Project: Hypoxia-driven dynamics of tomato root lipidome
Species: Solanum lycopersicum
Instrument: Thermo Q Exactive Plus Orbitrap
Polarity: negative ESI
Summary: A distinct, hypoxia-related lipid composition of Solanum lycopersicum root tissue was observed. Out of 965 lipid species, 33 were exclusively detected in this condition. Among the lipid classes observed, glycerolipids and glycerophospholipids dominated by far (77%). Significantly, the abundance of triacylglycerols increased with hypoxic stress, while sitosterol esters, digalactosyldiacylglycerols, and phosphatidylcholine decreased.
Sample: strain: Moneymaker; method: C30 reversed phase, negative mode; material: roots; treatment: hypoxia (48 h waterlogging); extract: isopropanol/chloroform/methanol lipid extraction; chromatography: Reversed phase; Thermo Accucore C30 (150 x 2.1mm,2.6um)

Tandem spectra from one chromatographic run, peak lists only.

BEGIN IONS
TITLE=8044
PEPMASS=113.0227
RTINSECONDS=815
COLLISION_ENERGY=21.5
68.994 100
END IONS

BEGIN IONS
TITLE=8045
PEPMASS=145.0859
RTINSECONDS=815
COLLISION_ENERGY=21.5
83.049 6
99.924 6
100.932 53
101.059 5
101.932 6
115.919 100
116.919 12
END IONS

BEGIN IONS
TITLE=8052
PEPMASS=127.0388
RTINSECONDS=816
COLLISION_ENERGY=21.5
67.015 27
83.049 100
127.039 55
END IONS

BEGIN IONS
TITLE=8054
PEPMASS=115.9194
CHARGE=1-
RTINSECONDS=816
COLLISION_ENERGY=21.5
99.924 13
115.919 100
END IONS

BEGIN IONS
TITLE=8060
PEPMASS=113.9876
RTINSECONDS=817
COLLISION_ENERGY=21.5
59.049 5
68.994 98
69.998 100
97.930 21
113.988 21
END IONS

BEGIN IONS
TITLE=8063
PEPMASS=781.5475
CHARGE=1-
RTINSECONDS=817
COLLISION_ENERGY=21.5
90.121 2
157.013 2
269.249 16
277.218 10
278.221 5
279.233 6
295.265 9
296.268 8
301.970 2
378.975 2
499.860 2
511.292 6
550.685 2
781.549 100
END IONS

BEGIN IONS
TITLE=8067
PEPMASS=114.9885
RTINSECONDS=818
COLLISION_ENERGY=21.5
68.994 24
97.930 15
99.924 100
END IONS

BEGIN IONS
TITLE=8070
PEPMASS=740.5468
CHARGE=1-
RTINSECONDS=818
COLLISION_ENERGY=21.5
152.995 6
241.217 22
288.293 59
377.210 5
451.247 2
469.257 3
740.547 100
END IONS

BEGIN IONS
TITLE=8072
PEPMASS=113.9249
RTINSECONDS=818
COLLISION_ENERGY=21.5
59.049 5
68.994 70
69.998 65
97.930 11
113.925 100
END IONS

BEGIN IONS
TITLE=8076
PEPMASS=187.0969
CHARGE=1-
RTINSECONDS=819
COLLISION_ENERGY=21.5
115.919 2
116.927 3
125.096 46
126.099 3
142.897 6
143.070 2
143.898 8
158.892 10
159.893 16
169.086 3
187.097 100
END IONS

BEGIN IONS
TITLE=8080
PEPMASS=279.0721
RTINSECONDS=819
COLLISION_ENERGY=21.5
99.007 31
129.018 100
161.152 19
219.277 31
END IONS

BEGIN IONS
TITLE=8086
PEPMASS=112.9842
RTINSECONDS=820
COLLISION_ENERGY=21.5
68.994 100
112.984 10
END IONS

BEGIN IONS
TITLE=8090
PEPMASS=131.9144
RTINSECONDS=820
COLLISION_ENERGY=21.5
99.924 10
100.932 5
115.919 100
END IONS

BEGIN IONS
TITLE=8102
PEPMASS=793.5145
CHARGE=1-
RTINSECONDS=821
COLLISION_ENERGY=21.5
294.967 1
360.144 1
525.366 1
535.116 1
704.886 1
793.514 100
END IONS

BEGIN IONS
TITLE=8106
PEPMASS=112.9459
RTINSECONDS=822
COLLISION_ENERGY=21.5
68.994 100
END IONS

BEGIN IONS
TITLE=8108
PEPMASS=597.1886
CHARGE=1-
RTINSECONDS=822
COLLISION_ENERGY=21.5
70.054 24
70.058 15
100.932 17
104.059 4
112.984 16
115.920 53
158.974 100
320.995 4
421.673 4
496.247 5
END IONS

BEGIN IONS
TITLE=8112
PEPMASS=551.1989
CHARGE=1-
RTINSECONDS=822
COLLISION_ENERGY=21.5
68.994 9
112.984 100
331.017 4
END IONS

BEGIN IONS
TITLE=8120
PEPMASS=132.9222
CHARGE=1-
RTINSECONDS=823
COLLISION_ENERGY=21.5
100.932 7
115.919 100
116.920 4
132.922 18
END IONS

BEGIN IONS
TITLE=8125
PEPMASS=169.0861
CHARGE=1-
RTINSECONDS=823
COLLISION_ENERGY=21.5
69.033 4
71.049 7
97.065 6
125.060 4
125.096 100
169.086 41
END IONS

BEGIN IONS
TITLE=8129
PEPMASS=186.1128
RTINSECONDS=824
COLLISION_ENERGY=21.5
85.012 3
125.096 70
139.889 3
141.904 3
142.897 9
158.892 16
186.113 100
END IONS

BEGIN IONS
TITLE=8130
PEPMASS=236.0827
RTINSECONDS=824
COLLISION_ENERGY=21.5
70.975 30
90.932 16
91.930 16
103.919 35
145.930 17
165.893 9
174.009 26
176.024 66
178.040 100
194.034 10
206.126 9
236.084 17
END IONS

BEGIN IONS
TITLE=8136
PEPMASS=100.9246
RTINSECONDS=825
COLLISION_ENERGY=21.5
83.930 1
100.925 100
END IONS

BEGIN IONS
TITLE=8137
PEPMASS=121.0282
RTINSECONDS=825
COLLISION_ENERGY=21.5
90.128 2
94.028 4
121.028 100
END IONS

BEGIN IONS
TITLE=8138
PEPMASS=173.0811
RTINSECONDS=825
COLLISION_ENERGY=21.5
59.012 5
88.000 3
99.007 3
99.924 13
100.932 6
111.080 50
115.920 22
116.927 18
127.111 3
129.054 2
129.091 6
129.878 6
139.900 3
173.081 100
END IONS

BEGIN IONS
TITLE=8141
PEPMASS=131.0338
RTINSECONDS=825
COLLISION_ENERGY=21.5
68.944 100
68.948 36
85.064 11
87.044 41
98.938 8
99.924 24
113.925 75
131.034 16
END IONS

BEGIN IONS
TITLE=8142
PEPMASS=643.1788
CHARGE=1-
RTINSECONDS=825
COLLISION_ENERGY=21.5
100.932 20
115.919 42
158.974 100
END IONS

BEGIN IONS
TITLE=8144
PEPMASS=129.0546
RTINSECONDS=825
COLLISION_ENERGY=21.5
83.958 31
84.937 48
85.028 100
99.924 81
129.054 70
END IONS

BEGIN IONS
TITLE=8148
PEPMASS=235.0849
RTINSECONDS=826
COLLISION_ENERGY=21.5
90.932 65
102.931 24
128.985 36
145.015 100
146.958 45
173.011 26
202.940 38
END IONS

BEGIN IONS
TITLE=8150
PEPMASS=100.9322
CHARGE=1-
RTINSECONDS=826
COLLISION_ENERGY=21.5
70.550 2
70.555 1
100.932 100
END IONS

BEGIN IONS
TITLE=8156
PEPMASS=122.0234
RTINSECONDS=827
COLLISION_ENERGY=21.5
50.025 5
94.028 37
122.023 100
END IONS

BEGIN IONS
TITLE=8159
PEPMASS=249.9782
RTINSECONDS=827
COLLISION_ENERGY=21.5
103.919 85
167.018 60
204.978 100
END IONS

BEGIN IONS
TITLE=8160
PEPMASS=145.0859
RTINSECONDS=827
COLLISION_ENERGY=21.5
83.049 5
99.924 7
100.932 49
101.059 7
101.933 6
115.919 100
116.919 11
145.086 4
END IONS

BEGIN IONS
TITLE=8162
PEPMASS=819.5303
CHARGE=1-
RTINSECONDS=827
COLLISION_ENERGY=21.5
66.974 2
91.056 2
91.061 5
235.067 2
819.530 100
END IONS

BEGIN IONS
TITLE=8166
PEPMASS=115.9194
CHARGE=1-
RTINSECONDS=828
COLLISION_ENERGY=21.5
69.465 3
69.469 3
99.924 12
115.919 100
END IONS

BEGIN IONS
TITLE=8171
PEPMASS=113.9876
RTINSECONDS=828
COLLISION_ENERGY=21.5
68.994 100
69.998 94
97.930 12
113.988 17
END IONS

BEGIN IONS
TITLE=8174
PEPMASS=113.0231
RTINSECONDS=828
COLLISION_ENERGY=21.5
68.994 100
END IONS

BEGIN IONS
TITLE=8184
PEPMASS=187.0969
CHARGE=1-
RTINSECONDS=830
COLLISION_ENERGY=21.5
59.012 2
99.924 2
125.096 41
126.100 3
142.897 4
143.070 2
143.898 6
158.892 8
159.893 7
187.097 100
END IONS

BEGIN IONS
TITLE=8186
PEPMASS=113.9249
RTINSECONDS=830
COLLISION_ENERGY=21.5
68.994 100
69.998 87
97.930 10
113.925 61
END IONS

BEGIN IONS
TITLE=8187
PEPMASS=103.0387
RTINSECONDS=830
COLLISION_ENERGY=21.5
55.005 8
57.033 100
59.049 18
100.924 13
103.039 37
END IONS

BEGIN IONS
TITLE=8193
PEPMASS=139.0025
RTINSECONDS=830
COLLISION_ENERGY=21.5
70.879 100
96.939 15
111.008 44
139.003 44
END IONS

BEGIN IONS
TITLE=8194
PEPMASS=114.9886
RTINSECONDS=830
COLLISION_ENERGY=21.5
68.994 52
71.049 7
97.930 7
99.924 100
108.052 7
END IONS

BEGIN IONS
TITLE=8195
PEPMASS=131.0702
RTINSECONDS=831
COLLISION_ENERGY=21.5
58.895 16
68.953 15
85.064 44
87.044 100
99.924 24
113.925 70
119.018 17
131.070 83
END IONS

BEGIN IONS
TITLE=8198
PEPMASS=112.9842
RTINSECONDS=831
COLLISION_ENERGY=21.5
68.994 100
112.984 8
END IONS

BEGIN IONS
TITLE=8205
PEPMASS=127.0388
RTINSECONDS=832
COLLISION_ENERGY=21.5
53.085 38
83.049 100
121.867 37
END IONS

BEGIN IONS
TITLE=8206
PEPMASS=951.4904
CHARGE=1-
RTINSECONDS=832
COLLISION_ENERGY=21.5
90.932 12
91.930 11
146.922 35
147.920 25
148.938 4
149.936 100
192.928 30
193.926 89
END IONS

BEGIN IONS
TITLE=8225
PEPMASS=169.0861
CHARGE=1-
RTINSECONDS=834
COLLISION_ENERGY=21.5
71.049 5
125.059 8
125.096 100
169.086 39
END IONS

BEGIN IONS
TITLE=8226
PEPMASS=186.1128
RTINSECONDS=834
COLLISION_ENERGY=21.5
78.949 3
125.096 57
158.892 7
169.086 4
186.113 100
END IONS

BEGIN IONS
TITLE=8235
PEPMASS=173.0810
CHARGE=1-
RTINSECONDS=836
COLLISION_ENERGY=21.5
59.012 8
60.993 3
111.080 40
127.112 4
129.054 4
129.091 4
173.081 100
END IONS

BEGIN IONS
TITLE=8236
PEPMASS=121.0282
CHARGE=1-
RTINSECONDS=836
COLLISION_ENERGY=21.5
60.774 3
69.851 3
70.612 21
75.920 3
94.028 4
121.028 100
END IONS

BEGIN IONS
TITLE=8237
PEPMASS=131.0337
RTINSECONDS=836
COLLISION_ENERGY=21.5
63.924 14
67.958 16
85.064 43
87.044 100
99.924 18
113.925 48
131.034 50
END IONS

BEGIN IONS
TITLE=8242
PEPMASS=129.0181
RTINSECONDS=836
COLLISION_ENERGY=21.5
85.028 94
85.065 39
129.018 100
END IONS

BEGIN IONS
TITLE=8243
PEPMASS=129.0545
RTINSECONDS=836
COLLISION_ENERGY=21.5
70.987 100
85.028 56
89.960 16
101.023 34
106.095 17
129.055 23
END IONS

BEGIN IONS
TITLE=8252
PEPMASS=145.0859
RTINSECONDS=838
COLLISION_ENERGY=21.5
83.049 24
99.080 17
99.924 5
100.932 40
101.059 26
115.919 100
116.919 12
116.927 4
145.086 17
END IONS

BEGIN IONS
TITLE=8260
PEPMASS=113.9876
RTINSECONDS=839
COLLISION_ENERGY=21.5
68.994 100
69.998 80
97.930 6
99.002 7
113.988 16
END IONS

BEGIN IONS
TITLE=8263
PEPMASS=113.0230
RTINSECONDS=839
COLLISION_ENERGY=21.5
68.994 100
END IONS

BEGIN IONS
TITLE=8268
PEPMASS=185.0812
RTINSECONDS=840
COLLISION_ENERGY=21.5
123.081 9
125.096 23
140.899 26
141.091 100
156.894 42
185.081 69
END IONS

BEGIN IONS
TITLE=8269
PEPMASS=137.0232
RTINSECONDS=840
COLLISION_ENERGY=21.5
70.302 16
71.183 26
71.186 44
71.190 16
75.821 17
89.578 16
93.033 100
127.439 16
137.023 70
END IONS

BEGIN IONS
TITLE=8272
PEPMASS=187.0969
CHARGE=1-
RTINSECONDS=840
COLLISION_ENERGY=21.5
125.096 41
142.897 3
143.071 2
143.898 4
158.892 5
159.893 6
170.844 2
187.097 100
END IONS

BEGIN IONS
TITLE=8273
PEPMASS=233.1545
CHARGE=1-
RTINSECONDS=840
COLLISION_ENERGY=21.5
83.049 1
135.154 1
166.988 1
233.154 100
END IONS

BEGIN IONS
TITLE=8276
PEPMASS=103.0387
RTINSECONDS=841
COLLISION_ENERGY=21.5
57.033 100
59.049 36
67.057 9
82.088 9
103.039 41
END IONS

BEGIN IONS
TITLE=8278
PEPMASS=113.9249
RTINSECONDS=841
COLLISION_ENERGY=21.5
68.994 98
69.998 100
97.930 8
104.035 5
113.925 68
END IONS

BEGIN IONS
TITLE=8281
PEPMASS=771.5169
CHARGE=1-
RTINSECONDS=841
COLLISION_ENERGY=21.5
74.935 3
250.997 4
269.250 6
277.217 56
279.232 15
280.236 6
283.265 13
419.260 6
441.715 4
771.522 100
END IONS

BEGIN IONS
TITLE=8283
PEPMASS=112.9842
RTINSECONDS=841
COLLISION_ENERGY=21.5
68.994 100
112.984 10
END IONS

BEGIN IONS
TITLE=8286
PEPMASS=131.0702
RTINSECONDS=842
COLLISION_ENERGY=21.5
64.888 15
78.951 16
85.064 50
87.044 100
112.109 16
113.925 54
131.070 77
END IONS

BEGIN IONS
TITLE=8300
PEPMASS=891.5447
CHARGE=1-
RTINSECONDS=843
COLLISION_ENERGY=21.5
68.994 17
112.984 100
END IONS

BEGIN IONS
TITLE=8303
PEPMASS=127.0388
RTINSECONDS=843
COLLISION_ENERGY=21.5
54.068 28
83.049 100
127.039 51
END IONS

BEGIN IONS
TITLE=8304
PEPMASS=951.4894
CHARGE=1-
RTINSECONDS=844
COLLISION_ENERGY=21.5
90.932 16
91.930 15
146.922 36
147.920 32
148.938 4
149.936 100
192.928 27
193.926 86
662.633 4
765.791 4
766.196 4
837.158 5
END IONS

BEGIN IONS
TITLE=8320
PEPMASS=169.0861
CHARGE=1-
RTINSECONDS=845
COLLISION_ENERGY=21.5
71.049 13
97.064 7
125.059 6
125.096 100
126.098 4
169.086 47
END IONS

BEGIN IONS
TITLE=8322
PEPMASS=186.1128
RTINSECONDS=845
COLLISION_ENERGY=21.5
125.096 59
126.131 3
129.054 3
158.893 7
159.816 2
169.086 4
186.113 100
END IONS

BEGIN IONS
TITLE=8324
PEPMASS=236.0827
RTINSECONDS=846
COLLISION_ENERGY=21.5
51.081 14
65.096 17
103.919 30
144.144 18
167.054 14
174.009 33
176.024 69
178.040 100
190.928 21
236.084 27
END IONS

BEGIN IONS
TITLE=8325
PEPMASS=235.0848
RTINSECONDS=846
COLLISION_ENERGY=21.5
51.071 28
90.932 47
103.919 45
106.927 32
128.984 44
139.998 28
145.016 100
145.929 36
146.959 77
END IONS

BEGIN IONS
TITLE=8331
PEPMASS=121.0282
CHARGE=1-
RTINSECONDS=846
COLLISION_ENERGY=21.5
69.010 74
69.014 15
72.029 3
94.028 7
121.028 100
END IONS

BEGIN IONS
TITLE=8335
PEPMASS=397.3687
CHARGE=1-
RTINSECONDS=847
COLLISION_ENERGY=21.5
76.961 1
123.886 1
397.369 100
END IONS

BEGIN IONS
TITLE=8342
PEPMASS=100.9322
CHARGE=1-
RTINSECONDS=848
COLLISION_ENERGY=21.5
99.924 39
100.903 2
100.925 36
100.932 100
END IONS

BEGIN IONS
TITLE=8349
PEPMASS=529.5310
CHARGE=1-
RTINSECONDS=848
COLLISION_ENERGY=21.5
223.206 1
240.233 3
241.217 5
244.266 3
266.249 12
270.282 6
273.294 1
282.244 2
305.319 1
481.512 2
497.506 2
499.523 6
511.523 1
529.533 100
END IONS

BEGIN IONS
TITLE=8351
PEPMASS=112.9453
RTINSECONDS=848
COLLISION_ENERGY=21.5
68.994 100
69.022 4
END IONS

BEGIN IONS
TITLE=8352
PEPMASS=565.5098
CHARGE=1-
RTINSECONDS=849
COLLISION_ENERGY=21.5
168.868 35
179.009 39
261.245 33
297.804 36
405.389 37
478.927 40
539.687 39
565.502 100
END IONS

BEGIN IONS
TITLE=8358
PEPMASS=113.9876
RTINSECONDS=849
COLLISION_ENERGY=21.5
68.994 100
69.998 85
97.930 5
113.988 13
END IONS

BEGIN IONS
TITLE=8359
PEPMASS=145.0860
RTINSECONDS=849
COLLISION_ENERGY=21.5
68.946 65
83.049 15
99.080 9
100.932 39
101.060 19
115.919 100
116.919 10
116.927 4
145.086 11
END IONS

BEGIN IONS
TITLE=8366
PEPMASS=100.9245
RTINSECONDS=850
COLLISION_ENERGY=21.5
99.924 37
100.925 39
100.932 100
100.966 2
END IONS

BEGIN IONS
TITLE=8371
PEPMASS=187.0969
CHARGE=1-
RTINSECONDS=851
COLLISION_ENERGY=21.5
125.096 51
126.099 3
142.897 5
143.107 2
143.898 5
158.892 7
159.893 8
169.086 2
187.097 100
END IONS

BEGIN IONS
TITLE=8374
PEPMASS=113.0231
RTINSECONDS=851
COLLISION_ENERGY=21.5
68.994 100
END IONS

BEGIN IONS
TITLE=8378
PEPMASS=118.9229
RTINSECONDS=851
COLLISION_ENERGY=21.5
100.925 14
118.923 100
END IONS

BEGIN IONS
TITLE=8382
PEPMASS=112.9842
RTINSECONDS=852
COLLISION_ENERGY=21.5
68.994 100
112.984 10
END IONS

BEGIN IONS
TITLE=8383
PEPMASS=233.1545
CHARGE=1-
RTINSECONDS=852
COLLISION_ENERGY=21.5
83.049 1
108.964 1
127.039 1
129.088 1
159.065 2
172.143 1
201.062 1
219.266 2
233.154 100
END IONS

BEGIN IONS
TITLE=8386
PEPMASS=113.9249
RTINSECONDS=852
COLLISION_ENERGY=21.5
68.994 100
69.998 91
70.028 4
97.930 8
113.925 70
END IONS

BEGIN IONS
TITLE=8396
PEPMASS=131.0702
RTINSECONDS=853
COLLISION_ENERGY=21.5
69.033 13
69.916 31
69.921 100
85.064 44
87.044 80
99.924 31
113.925 44
131.070 67
END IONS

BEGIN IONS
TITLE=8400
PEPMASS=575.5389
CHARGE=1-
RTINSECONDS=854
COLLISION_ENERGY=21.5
529.533 100
END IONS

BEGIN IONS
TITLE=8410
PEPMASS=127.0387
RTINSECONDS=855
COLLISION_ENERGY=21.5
71.074 100
83.049 51
117.871 18
127.038 50
END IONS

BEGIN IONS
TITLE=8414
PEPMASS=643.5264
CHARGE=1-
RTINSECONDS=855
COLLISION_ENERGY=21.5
68.994 12
112.984 100
END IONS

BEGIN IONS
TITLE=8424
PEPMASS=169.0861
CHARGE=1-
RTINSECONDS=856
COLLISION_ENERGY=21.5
55.017 5
71.049 11
83.049 4
97.064 4
123.081 5
125.060 7
125.096 100
126.100 4
169.086 50
END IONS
